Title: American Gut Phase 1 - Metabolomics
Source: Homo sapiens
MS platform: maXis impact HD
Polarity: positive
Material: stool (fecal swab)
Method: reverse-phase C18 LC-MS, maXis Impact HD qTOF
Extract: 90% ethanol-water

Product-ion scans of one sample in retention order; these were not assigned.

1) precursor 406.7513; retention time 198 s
main peaks (> 15 %):
89.0594, 102.0670, 124.0806, 133.0857, 146.0939, 155.0986, 177.1131, 221.1392
other peaks (≤ 15 %):
80.0543, 199.1272

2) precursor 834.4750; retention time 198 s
main peaks (> 15 %):
834.4763
other peaks (≤ 15 %):
129.0717, 145.1037, 163.0830, 229.0615, 346.9715, 347.1281, 797.9745, 830.5193, 832.3061

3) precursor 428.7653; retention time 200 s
main peaks (> 15 %):
89.0594, 102.0684, 133.0858, 155.0990, 177.1123
other peaks (≤ 15 %):
80.0538, 87.0426, 124.0803, 199.1263, 221.1423

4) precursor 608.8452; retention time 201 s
main peaks (> 15 %):
89.0576, 133.0883, 283.1801, 287.1497, 349.1883, 393.2039, 437.2359, 597.8499, 600.3314, 600.8292

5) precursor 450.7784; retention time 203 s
main peaks (> 15 %):
89.0587, 124.0798, 133.0850, 155.0991, 177.1118, 199.1249, 221.1381
other peaks (≤ 15 %):
87.0411, 102.0674, 243.1533

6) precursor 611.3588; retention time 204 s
main peaks (> 15 %):
89.0585, 133.0867, 177.1105, 283.1711, 600.3411, 600.8354, 601.3351, 608.3181
other peaks (≤ 15 %):
221.1337, 591.3305

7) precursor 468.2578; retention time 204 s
main peaks (> 15 %):
89.0588, 103.0373, 133.0855, 144.0768, 155.1007, 166.0885, 177.1122, 199.1262, 210.1163, 221.1391

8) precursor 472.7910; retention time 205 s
main peaks (> 15 %):
80.0552, 89.0591, 102.0679, 133.0855, 155.0991, 177.1116, 221.1376
other peaks (≤ 15 %):
124.0796, 146.0931, 199.1264

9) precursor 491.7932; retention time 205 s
main peaks (> 15 %):
89.0594, 133.0853, 144.0782, 177.1144, 188.1026, 210.1161, 221.1390, 254.1414, 483.2826, 483.7866

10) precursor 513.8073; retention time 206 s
main peaks (> 15 %):
89.0592, 133.0853, 144.0779, 166.0897, 177.1144, 188.1062, 210.1174, 232.1306, 505.2942, 513.8030

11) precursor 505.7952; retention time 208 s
main peaks (> 15 %):
89.0588, 133.0867, 166.0864, 177.1123, 188.1056, 199.1263, 210.1172, 221.1379, 232.1289
other peaks (≤ 15 %):
144.0749

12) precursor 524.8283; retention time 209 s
main peaks (> 15 %):
89.0590, 133.0854, 144.0780, 155.1005, 177.1119, 188.1044, 199.1261, 221.1411, 232.1293, 523.2720

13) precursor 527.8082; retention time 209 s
main peaks (> 15 %):
89.0589, 133.0853, 144.0773, 166.0904, 177.1134, 188.1032, 210.1164, 221.1371, 232.1287
other peaks (≤ 15 %):
124.0802

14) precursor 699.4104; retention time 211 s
main peaks (> 15 %):
89.0589, 133.0857, 219.1329, 239.1477, 375.2017, 415.2531, 688.3870, 696.3672, 696.9025, 697.3851

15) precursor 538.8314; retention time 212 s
main peaks (> 15 %):
89.0587, 133.0855, 155.0984, 177.1118, 199.1265, 221.1398
other peaks (≤ 15 %):
102.0674, 124.0808, 243.1512, 265.1630

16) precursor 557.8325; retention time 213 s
main peaks (> 15 %):
89.0583, 133.0857, 177.1104, 188.1020, 221.1399, 254.1446, 546.8477, 549.3228, 549.8203, 557.8302

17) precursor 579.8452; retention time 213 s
main peaks (> 15 %):
89.0594, 133.0856, 177.1141, 193.0492, 221.1395, 568.8559, 571.3328, 571.8350, 572.3406, 579.8482

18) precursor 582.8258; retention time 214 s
main peaks (> 15 %):
89.0585, 133.0852, 166.0885, 177.1125, 571.3300, 571.8314, 579.8441, 580.3456, 580.8477, 582.8253

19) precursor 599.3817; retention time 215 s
main peaks (> 15 %):
89.0588, 133.0850, 144.0765, 177.1131, 221.1387, 590.8692, 591.3705, 593.3475, 593.8543, 599.3823

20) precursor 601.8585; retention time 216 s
main peaks (> 15 %):
89.0592, 133.0854, 144.0764, 177.1102, 188.1057, 591.3714, 593.3469, 593.8521, 599.8810, 601.8618

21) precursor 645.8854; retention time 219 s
main peaks (> 15 %):
89.0596, 133.0857, 177.1117, 221.1458, 634.9000, 637.3790, 637.8690, 643.4042, 643.9083, 645.8842

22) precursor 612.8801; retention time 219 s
main peaks (> 15 %):
89.0606, 102.0668, 131.0711, 133.0860, 177.1127, 221.1385, 276.1626, 593.3400, 611.3263, 612.8759

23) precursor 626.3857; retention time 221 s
main peaks (> 15 %):
623.0331, 624.0345
other peaks (≤ 15 %):
89.0588, 133.0850, 155.0958, 177.1121, 199.1269, 245.9383, 541.0092, 622.0348

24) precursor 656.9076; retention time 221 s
main peaks (> 15 %):
89.0591, 133.0871, 177.1121, 199.1264, 210.1212, 221.1395, 243.1539, 295.6950, 655.3477, 656.9076

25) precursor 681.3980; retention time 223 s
main peaks (> 15 %):
89.0590, 133.0858, 166.0919, 177.1114, 188.1041, 221.1414, 677.8748, 678.9193, 679.4244, 681.4058

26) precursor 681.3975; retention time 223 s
main peaks (> 15 %):
87.0425, 89.0593, 131.0717, 133.0857, 177.1117, 243.1496, 295.6941, 677.8759, 678.3685, 679.4313

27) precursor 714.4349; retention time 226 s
main peaks (> 15 %):
89.0599, 131.0817, 133.0855, 177.1113, 199.1261, 221.1355, 309.1955, 711.9255, 712.4210, 712.9327

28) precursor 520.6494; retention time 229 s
main peaks (> 15 %):
80.0551, 89.0592, 102.0676, 124.0810, 133.0856, 155.0991, 166.0932, 177.1133, 199.1262, 221.1411

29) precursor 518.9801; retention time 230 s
main peaks (> 15 %):
89.0587, 102.0668, 124.0818, 133.0856, 146.0951, 155.0977, 177.1126, 199.1237, 221.1396, 243.1534

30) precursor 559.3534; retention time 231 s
main peaks (> 15 %):
215.1278, 523.3104, 541.3203
other peaks (≤ 15 %):
133.0874, 216.1306, 259.1526, 303.1806, 347.2052, 524.3159, 559.3558

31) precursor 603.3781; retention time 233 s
main peaks (> 15 %):
215.1281, 216.1305, 259.1547, 303.1794, 567.3402, 585.3494, 603.3774
other peaks (≤ 15 %):
89.0595, 133.0854, 568.3391

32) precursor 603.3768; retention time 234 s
main peaks (> 15 %):
215.1288, 259.1563, 303.1803, 585.3515, 603.3786
other peaks (≤ 15 %):
89.0599, 133.0853, 347.2048, 567.3384, 568.3451

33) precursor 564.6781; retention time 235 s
main peaks (> 15 %):
89.0578, 90.0632, 124.0795, 133.0863, 146.0930, 155.0972, 177.1155, 180.1026, 199.1221, 562.3326

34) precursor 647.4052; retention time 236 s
main peaks (> 15 %):
215.1273, 259.1534, 303.1808, 647.4036
other peaks (≤ 15 %):
89.0583, 133.0851, 216.1306, 611.3633, 612.3675, 629.3781

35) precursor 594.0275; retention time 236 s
main peaks (> 15 %):
89.0594, 124.0797, 133.0853, 146.0944, 155.0971, 177.1140, 199.1238, 221.1420
other peaks (≤ 15 %):
164.1093, 591.3256

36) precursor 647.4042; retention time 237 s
main peaks (> 15 %):
133.0855, 215.1283, 611.3611, 629.3735, 647.4063
other peaks (≤ 15 %):
89.0587, 197.1180, 216.1288, 259.1553, 347.2067

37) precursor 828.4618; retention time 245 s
main peaks (> 15 %):
131.0847, 828.4611
other peaks (≤ 15 %):
145.1051, 147.1152, 309.1800, 311.1154, 369.1920, 456.1852, 790.4355, 825.3711

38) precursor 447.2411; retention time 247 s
main peaks (> 15 %):
89.0596, 128.0719, 155.0990, 189.1198, 197.1152, 215.1335, 278.1164, 383.7134, 445.2771, 447.2420

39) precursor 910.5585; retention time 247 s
main peaks (> 15 %):
177.1149, 215.1259, 216.1270, 241.1420, 267.1606, 877.0565, 910.5596
other peaks (≤ 15 %):
243.1233, 303.1783, 845.1302

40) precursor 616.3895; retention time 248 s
main peaks (> 15 %):
133.0844, 180.1032, 229.1443, 245.9373, 247.9326, 269.9346, 455.9918, 540.0062, 599.3652, 616.3962

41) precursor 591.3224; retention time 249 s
main peaks (> 15 %):
199.1308, 299.1390, 466.2347, 591.3274
other peaks (≤ 15 %):
89.0579, 133.0872, 212.1305, 221.1432, 467.2388, 589.3856

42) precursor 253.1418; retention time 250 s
main peaks (> 15 %):
253.1411
other peaks (≤ 15 %):
125.9733, 151.0917, 175.0791, 198.1120, 199.0824, 201.8619, 241.1054, 247.9204, 247.9804

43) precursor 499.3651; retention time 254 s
main peaks (> 15 %):
112.0880, 497.3644, 499.3646
other peaks (≤ 15 %):
116.0768, 163.1111, 253.1668, 328.2144, 362.1944, 433.1879, 497.2828

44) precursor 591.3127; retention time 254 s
main peaks (> 15 %):
299.1397, 300.1430, 466.2302, 467.2311, 591.3126
other peaks (≤ 15 %):
89.0583, 261.1407, 333.1843, 589.3098, 589.3806

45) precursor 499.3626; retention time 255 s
main peaks (> 15 %):
112.0867, 496.3469, 497.2704, 499.3666
other peaks (≤ 15 %):
201.1661, 254.8107, 277.0940, 380.2076, 387.0105, 433.2260

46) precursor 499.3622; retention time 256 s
main peaks (> 15 %):
89.0582, 112.0882, 479.2805, 497.2927, 499.3589
other peaks (≤ 15 %):
118.0639, 157.1098, 255.1383, 259.1672, 351.1758

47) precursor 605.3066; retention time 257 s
main peaks (> 15 %):
301.1535, 302.1635, 303.1635, 323.6908, 481.2714, 543.3235
other peaks (≤ 15 %):
87.0407, 180.1039, 399.2433, 573.2696

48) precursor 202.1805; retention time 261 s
main peaks (> 15 %):
174.1819, 202.1813
other peaks (≤ 15 %):
95.0848, 107.9429, 116.9758, 137.0982, 160.0436, 169.0937, 184.1660

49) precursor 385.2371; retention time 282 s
main peaks (> 15 %):
119.0896, 121.1016, 383.2076, 385.2398
other peaks (≤ 15 %):
117.0711, 147.1234, 213.1276, 232.1359, 367.2271, 383.3523

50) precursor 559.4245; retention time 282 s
main peaks (> 15 %):
89.0620, 117.0902, 175.1360, 233.1740, 407.2270, 496.2560, 541.3853, 557.2756, 557.3193, 557.3682

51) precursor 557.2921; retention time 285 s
main peaks (> 15 %):
117.0905, 541.3807, 557.2902
other peaks (≤ 15 %):
393.2263, 396.9953, 423.2746, 521.3566, 537.6953, 539.3232, 541.3205

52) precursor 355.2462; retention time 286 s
main peaks (> 15 %):
355.2473
other peaks (≤ 15 %):
85.0326, 111.0815, 185.0284, 186.0258, 195.1250, 197.0237, 213.0630, 218.0542, 353.2308

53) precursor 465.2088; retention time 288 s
main peaks (> 15 %):
173.1333, 357.1126, 405.1802, 465.2142
other peaks (≤ 15 %):
119.0849, 161.0948, 203.1506, 446.2375, 463.2684, 463.2983

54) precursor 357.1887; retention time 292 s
main peaks (> 15 %):
357.1878
other peaks (≤ 15 %):
118.9439, 121.1006, 122.0942, 133.0533, 143.0816, 237.1559, 263.1833, 275.1229, 292.2413

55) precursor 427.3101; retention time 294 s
main peaks (> 15 %):
171.1382
other peaks (≤ 15 %):
172.1415, 409.2796

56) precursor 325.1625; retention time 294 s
main peaks (> 15 %):
81.0683, 123.1163, 174.9927, 323.1779, 325.1641
other peaks (≤ 15 %):
200.1603, 235.1781, 265.1499, 266.1477, 287.1121

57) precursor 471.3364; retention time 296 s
main peaks (> 15 %):
171.1380, 453.3040
other peaks (≤ 15 %):
89.0584, 172.1407, 454.3091, 471.3371

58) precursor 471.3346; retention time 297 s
main peaks (> 15 %):
171.1378, 453.3055
other peaks (≤ 15 %):
133.0854, 172.1420, 454.3123, 471.3347

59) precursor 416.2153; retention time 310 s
main peaks (> 15 %):
119.0851
other peaks (≤ 15 %):
120.0886, 135.0802, 416.2137

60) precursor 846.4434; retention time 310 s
main peaks (> 15 %):
119.0854, 135.0802, 415.2126, 416.2154, 432.2392, 437.1927
other peaks (≤ 15 %):
120.0888, 281.1390, 417.2165, 433.2438
